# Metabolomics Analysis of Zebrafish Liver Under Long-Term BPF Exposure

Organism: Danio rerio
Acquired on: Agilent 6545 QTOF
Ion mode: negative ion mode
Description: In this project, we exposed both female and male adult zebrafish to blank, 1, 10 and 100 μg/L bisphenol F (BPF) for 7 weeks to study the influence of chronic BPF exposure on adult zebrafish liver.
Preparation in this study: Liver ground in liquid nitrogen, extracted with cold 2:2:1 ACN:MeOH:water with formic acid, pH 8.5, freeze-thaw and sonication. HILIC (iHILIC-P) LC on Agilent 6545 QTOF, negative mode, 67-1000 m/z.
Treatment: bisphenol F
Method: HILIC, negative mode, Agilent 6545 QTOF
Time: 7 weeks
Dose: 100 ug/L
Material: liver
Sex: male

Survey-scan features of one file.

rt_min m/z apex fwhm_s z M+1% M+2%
5.65 143.0 1.5e3 12 - - -
5.65 217.0 1.3e3 14 - - -
5.65 283.0 1.0e3 13 - - -
5.65 225.1 6.6e2 14 - - -
5.65 463.1 6.3e2 10 - - -
5.65 349.2 5.4e2 13 - - -
5.65 130.0 4.7e2 21 - - -
5.66 179.1 1.6e4 14 1 6 -
5.66 71.0 3.3e3 16 - - -
5.66 161.0 2.9e3 14 - - -
5.66 101.0 2.3e3 22 - - -
5.66 147.0 1.5e3 42 - - -
5.66 366.1 1.0e3 8 - - -
5.66 547.2 9.0e2 8 - - -
5.66 149.0 8.3e2 12 - - -
5.66 242.1 5.2e2 17 - - -
5.68 119.0 5.8e3 24 1 5 -
5.68 784.2 8.8e2 9 1 41 -
5.68 131.0 7.4e2 22 - - -
5.68 85.0 6.2e2 8 - - -
5.70 359.1 4.0e3 15 1 15 28
5.70 165.0 6.7e2 17 - - -
5.70 353.1 4.7e2 12 - - -
5.71 195.1 5.2e3 8 1 7 -
5.71 190.0 6.5e2 22 - - -
5.75 116.9 1.3e3 21 - - -
5.75 209.0 8.9e2 22 - - -
5.75 113.0 5.2e2 28 - - -
5.76 191.0 2.5e3 25 - - -
5.76 129.0 1.3e3 62 - - -
5.76 189.0 7.0e2 8 - - -
5.80 165.0 2.7e3 10 - - -
5.80 143.0 9.4e2 12 - - -
5.80 219.1 8.5e2 8 - - -
5.80 85.0 5.0e2 9 - - -
5.81 128.0 5.3e3 7 1 6 -
5.81 160.1 4.2e3 7 - - -
5.81 204.1 2.6e3 6 - - -
5.81 172.0 2.1e3 7 - - -
5.81 384.1 7.2e2 6 - - -
5.86 174.0 3.6e3 13 - - -
5.88 355.1 5.1e2 7 - - -
5.88 85.0 4.0e2 7 - - -
5.90 146.0 1.3e3 7 - - -
5.90 298.1 5.8e2 6 - - -
5.91 115.0 2.6e3 8 - - -
5.93 175.0 2.2e5 7 1 4 1
5.93 351.1 1.7e4 6 1 9 3
5.93 87.0 2.8e3 10 - - -
5.93 363.1 2.4e3 7 - - -
5.93 362.1 5.8e2 6 - - -
5.93 347.1 4.8e2 7 - - -
5.95 359.0 2.8e3 6 - - -
5.95 358.0 5.7e2 5 - - -
5.96 118.1 2.4e3 10 - - -
5.98 304.1 1.4e3 10 - - -
6.00 300.0 4.8e3 8 1 11 -
6.00 874.1 6.1e2 14 - - -
6.01 126.0 9.4e3 5 - - -
6.05 80.0 9.0e3 10 1 6 6
6.05 168.0 6.1e2 8 - - -
6.05 374.0 4.1e2 4 - - -
6.06 124.0 3.8e5 10 1 2 -
6.06 249.0 3.0e4 8 1 5 6
6.06 88.0 1.2e4 9 1 3 -
6.06 499.1 2.2e3 8 - - -
6.06 130.1 2.1e3 8 - - -
6.06 624.1 8.9e2 13 - - -
6.06 999.1 5.1e2 13 - - -
6.06 501.1 4.4e2 6 - - -
6.08 749.1 6.3e2 15 - - -
6.15 195.0 2.0e3 8 - - -
6.15 174.1 4.3e2 6 - - -
6.16 318.1 1.5e3 8 - - -
6.16 171.0 1.1e3 9 - - -
6.24 279.1 1.5e3 9 - - -
6.24 271.0 5.3e2 7 - - -
6.26 298.0 1.9e3 9 - - -
6.28 225.0 4.1e2 5 - - -
6.29 195.1 3.4e3 11 - - -
6.31 173.0 2.0e3 8 - - -
6.31 808.1 1.4e3 8 - - -
6.31 403.6 9.1e2 8 - - -
6.31 83.0 6.0e2 33 - - -
6.31 155.0 5.0e2 9 - - -
6.33 255.2 7.2e2 426 - - -
6.33 116.9 7.2e2 11 - - -
6.33 328.0 5.2e2 4 - - -
6.33 309.1 5.2e2 6 - - -
6.34 252.1 5.7e2 6 - - -
6.36 154.1 9.3e3 17 1 9 -
6.38 319.0 1.1e3 12 - - -
6.39 337.1 1.1e3 15 - - -
6.39 300.1 9.9e2 9 - - -
6.39 128.0 4.1e2 7 - - -
6.41 145.1 4.1e4 8 1 5 -
6.41 291.1 2.0e3 7 - - -
6.41 365.1 1.0e3 9 - - -
6.41 205.0 9.0e2 10 - - -
6.41 165.0 3.9e2 12 - - -
6.41 159.0 3.9e2 8 - - -
6.43 127.1 1.2e3 8 - - -
6.43 313.1 1.1e3 9 - - -
6.44 88.0 4.6e2 8 - - -
6.48 124.0 7.4e2 7 - - -
6.48 277.1 5.6e2 6 - - -
6.48 560.9 3.9e2 30 - - -
6.49 131.0 3.9e4 7 1 4 -
6.49 87.0 3.3e3 8 - - -
6.49 114.0 5.9e2 6 - - -
6.49 158.0 4.1e2 5 - - -
6.51 113.0 7.5e2 6 - - -
6.51 113.0 5.1e2 7 - - -
6.53 305.0 6.5e2 4 - - -
6.54 191.0 3.1e3 22 - - -
6.54 147.0 2.1e3 26 - - -
6.54 209.0 1.3e3 13 - - -
6.54 129.0 1.2e3 21 - - -
6.54 194.9 9.9e2 9 - - -
6.56 664.1 1.2e3 8 - - -
6.56 286.1 5.1e2 6 - - -
6.58 161.0 1.3e3 10 - - -
6.58 189.0 1.1e3 6 - - -
6.59 346.1 1.3e4 7 1 11 -
6.59 79.0 2.8e3 8 - - -
6.59 458.1 8.7e2 4 - - -
6.59 266.9 7.6e2 5 - - -
6.59 453.1 6.2e2 4 - - -
6.61 111.0 5.3e3 7 - - -
6.61 418.1 1.5e3 5 - - -
6.63 653.1 1.2e3 6 - - -
6.63 173.0 1.1e3 9 - - -
6.64 104.0 5.9e2 19 - - -
6.64 152.5 4.5e2 11 - - -
6.66 306.1 7.1e4 8 1 8 3
6.66 613.2 1.6e3 7 1 25 -
6.66 258.0 5.1e2 4 - - -
6.68 635.1 4.9e2 5 - - -
6.68 272.1 4.5e2 6 - - -
6.71 99.0 7.5e2 8 - - -
6.73 146.0 9.0e4 9 1 4 1
6.73 102.1 3.7e3 9 - - -
6.73 128.0 2.0e3 9 - - -
6.73 293.1 1.7e3 8 - - -
6.73 969.2 5.2e2 4 - - -
6.76 540.1 1.7e3 8 - - -
6.76 809.2 9.8e2 8 - - -
6.76 315.1 4.5e2 7 - - -
6.78 662.1 6.4e3 8 1 23 5
6.79 488.2 1.1e3 9 - - -
6.79 225.1 1.0e3 8 - - -
6.81 271.1 7.3e2 7 - - -
6.83 766.1 4.9e2 6 - - -
6.83 179.1 4.3e2 6 - - -
6.83 382.6 3.9e2 5 - - -
6.84 174.1 1.4e3 6 - - -
6.84 131.1 6.6e2 7 - - -
6.84 214.1 6.1e2 7 - - -
6.84 279.1 5.4e2 4 - - -
6.86 474.1 1.6e3 7 - - -
6.87 133.0 1.6e3 5 - - -
6.89 287.1 1.0e3 6 - - -
6.91 174.0 5.2e3 7 1 7 -
6.91 265.1 1.5e3 9 - - -
6.91 115.0 7.5e2 12 - - -
6.92 132.0 5.3e4 12 - - -
6.92 88.0 2.5e3 11 - - -
6.96 182.1 6.7e2 9 - - -
6.96 103.0 6.3e2 16 - - -
6.97 244.1 1.8e3 8 - - -
6.99 97.0 2.1e3 9 - - -
7.01 168.0 1.2e3 9 - - -
7.01 162.0 8.9e2 7 - - -
7.02 166.0 8.3e2 6 - - -
7.04 304.0 4.4e3 4 - - -
7.06 117.0 2.0e3 9 - - -
7.09 343.0 4.3e4 7 1 4 2
7.09 171.0 3.4e4 9 1 3 -
7.09 515.0 4.0e3 5 - - -
7.09 403.0 3.6e3 7 1 11 -
7.09 270.9 1.8e3 8 1 18 -
7.09 79.0 1.7e3 10 - - -
7.09 539.0 7.8e2 5 - - -
7.09 367.0 4.9e2 5 - - -
7.11 385.0 6.5e2 6 - - -
7.14 495.0 2.4e3 6 - - -
7.14 351.0 4.2e2 6 - - -
7.16 319.0 5.1e2 4 - - -
7.17 323.0 2.6e3 7 - - -
7.17 91.0 1.9e3 9 - - -
7.17 317.0 1.1e3 4 - - -
7.17 327.0 6.7e2 6 - - -
7.19 558.1 1.7e3 8 1 18 -
7.22 145.0 1.3e4 8 1 6 22
7.22 101.0 2.6e3 8 - - -
7.22 194.9 8.2e2 21 - - -
7.22 179.1 6.3e2 11 - - -
7.24 334.0 4.0e2 5 - - -
7.26 173.0 7.6e2 7 - - -
7.29 161.0 8.9e2 19 - - -
7.32 606.1 6.2e3 9 1 18 5
7.32 91.0 1.8e3 19 - - -
7.32 160.0 5.6e2 6 - - -
7.32 166.1 4.2e2 67 - - -
7.34 210.0 1.4e3 7 - - -
7.37 347.0 3.9e3 8 1 12 -
7.39 229.0 7.6e2 10 - - -
7.41 426.0 4.6e3 9 1 11 -
7.41 613.1 3.9e2 6 - - -
7.42 503.2 1.7e3 19 - - -
7.42 341.1 9.8e2 19 - - -
7.46 601.1 4.3e2 7 - - -
7.50 140.0 9.8e2 10 - - -
7.50 254.9 4.1e2 7 - - -
7.52 194.9 1.3e3 11 - - -
7.52 196.9 6.1e2 13 - - -
7.55 97.0 5.8e3 18 - - -
7.55 115.0 3.2e3 16 - - -
7.55 79.0 1.9e3 18 - - -
7.55 292.9 5.3e2 8 - - -
7.57 71.0 5.9e2 15 - - -
7.59 133.0 6.6e4 13 1 3 5
7.59 231.0 6.8e2 10 - - -
7.59 89.0 5.5e2 16 - - -
7.60 207.0 2.6e3 9 - - -
7.60 153.0 2.1e3 9 - - -
7.64 357.0 4.8e2 10 - - -
7.65 259.0 1.4e3 15 - - -
7.67 175.0 5.0e2 22 - - -
7.75 163.0 3.7e3 26 - - -
7.75 325.1 1.7e3 19 1 13 -
7.77 289.0 8.2e2 8 - - -
7.84 565.1 2.0e4 7 1 12 3
7.84 587.0 4.2e2 6 - - -
7.89 665.2 1.1e3 17 1 28 -
7.92 241.1 2.4e3 8 - - -
7.92 362.1 1.1e3 8 - - -
7.95 169.0 1.1e4 9 1 4 4
7.99 149.0 8.1e2 11 - - -
8.00 185.0 1.8e3 8 - - -
8.04 506.0 7.1e3 15 1 11 -
8.05 259.0 2.8e3 8 - - -
8.07 528.0 5.7e2 17 - - -
8.09 357.0 2.2e3 8 - - -
8.10 119.0 1.9e3 61 - - -
8.13 139.0 5.5e2 11 - - -
8.17 252.9 7.4e2 19 - - -
8.18 173.0 2.2e3 8 - - -
8.18 91.0 1.8e3 42 - - -
8.18 283.0 6.7e2 19 - - -
8.20 129.0 8.0e2 7 - - -
8.20 115.1 4.5e2 26 - - -
8.22 174.9 1.7e3 18 - - -
8.23 99.0 1.0e3 17 - - -
8.25 97.0 3.7e4 14 - - -
8.25 194.9 2.5e4 8 1 2 7
8.25 80.0 8.0e2 15 - - -
8.30 264.9 4.8e3 7 - - -
8.30 176.9 7.7e2 6 - - -
8.32 167.0 4.3e3 9 - - -
8.33 79.0 1.9e3 9 - - -
8.35 245.0 8.8e2 7 - - -
8.35 371.5 6.5e2 9 - - -
8.35 744.1 6.3e2 9 - - -
8.37 89.0 2.7e3 21 - - -
8.37 270.9 9.9e2 9 - - -
8.42 84.0 5.0e3 507 1 5 -
8.47 194.9 1.3e3 34 - - -
8.48 116.9 1.0e3 40 - - -
8.48 83.0 5.4e2 80 - - -
8.50 189.0 2.8e3 9 - - -
8.55 611.1 2.3e3 9 1 25 12
8.55 483.0 7.5e2 14 - - -
8.57 305.1 7.1e2 8 - - -
8.62 97.0 6.4e2 17 - - -
8.62 191.0 6.3e2 22 - - -
8.68 91.0 1.8e3 13 - - -
8.68 173.0 1.5e3 16 - - -
8.78 77.0 4.3e2 58 - - -
9.01 579.0 1.3e3 8 - - -
9.05 101.0 5.2e3 12 - - -
9.06 145.0 1.2e3 16 - - -
9.13 91.0 1.7e3 11 - - -
9.13 75.0 6.9e2 12 - - -
9.15 117.0 3.0e4 11 1 1 6
9.15 161.0 9.3e3 10 - - -
9.15 73.0 8.9e3 11 - - -
9.15 198.9 3.4e3 8 - - -
9.15 154.9 2.3e3 8 - - -
9.15 236.9 1.4e3 8 - - -
9.15 298.9 5.6e2 6 - - -
9.16 200.9 5.6e2 7 - - -
9.16 156.9 4.3e2 6 - - -
9.16 276.9 4.0e2 8 - - -
9.18 162.9 6.7e2 11 - - -
9.18 167.0 6.2e2 8 - - -
9.20 220.9 1.6e3 10 - - -
9.21 138.9 3.6e3 13 - - -
9.21 182.9 3.2e3 13 - - -
9.25 145.0 2.3e3 16 - - -
9.25 204.9 1.4e3 10 - - -
9.25 188.9 4.9e2 13 - - -
9.26 101.0 1.3e4 11 - - -
9.26 123.0 3.1e3 10 - - -
9.28 167.0 1.4e3 11 - - -
9.35 101.0 9.5e3 10 - - -
9.46 173.1 5.2e2 10 - - -
9.49 320.1 1.3e3 8 - - -
9.64 194.9 6.1e2 51 - - -
9.73 91.0 1.7e3 77 - - -
9.73 173.0 1.4e3 61 - - -
10.14 77.0 4.8e2 180 - - -
10.27 104.0 9.4e2 220 - - -
11.24 133.0 4.2e2 160 - - -
12.35 191.0 1.5e3 219 - - -
13.64 97.0 9.6e2 158 - - -
14.02 175.0 5.9e3 288 - - -
14.24 156.9 1.0e3 269 - - -
14.80 283.3 3.9e2 49 - - -
15.98 123.9 4.6e2 14 - - -
15.99 283.3 4.8e2 39 - - -
16.01 337.9 3.7e3 5 - - -
16.01 91.0 2.3e3 329 - - -
16.03 249.0 5.5e4 5 - - -
16.03 560.9 2.1e3 5 - - -
16.06 119.0 4.2e4 4 1 4 -
16.08 966.0 6.8e3 9 1 18 -
16.21 246.0 3.9e2 13 - - -
16.38 119.0 1.7e4 9 - - -
16.54 119.0 1.6e4 16 - - -
16.94 119.0 1.4e4 8 - - -
17.06 119.0 1.5e4 8 - - -
17.55 119.0 1.4e4 20 - - -
17.98 246.0 3.9e2 99 - - -
18.01 119.0 1.4e4 11 - - -
18.38 119.0 1.4e4 24 - - -
18.56 183.0 4.1e2 47 - - -
18.68 119.0 1.4e4 17 - - -
19.00 119.0 1.3e4 10 - - -
19.21 119.0 1.3e4 19 - - -
19.45 119.0 1.3e4 6 - - -
19.70 119.0 1.3e4 15 - - -
20.08 119.0 1.4e4 20 - - -
20.13 119.0 1.3e4 15 - - -
20.38 246.0 4.3e2 70 - - -
20.41 119.0 1.3e4 5 - - -
20.48 119.0 1.3e4 10 - - -
20.55 95.0 4.5e2 73 - - -
20.77 119.0 1.3e4 12 - - -
20.97 119.0 1.4e4 13 - - -
21.18 119.0 1.3e4 13 - - -
21.28 119.0 1.4e4 9 - - -
21.63 119.0 1.3e4 17 - - -
21.73 119.0 1.3e4 5 - - -
21.92 119.0 1.3e4 18 - - -
22.10 119.0 1.4e4 34 - - -
22.77 119.0 1.3e4 12 - - -
23.05 85.0 4.0e2 88 - - -
23.63 119.0 1.3e4 25 - - -
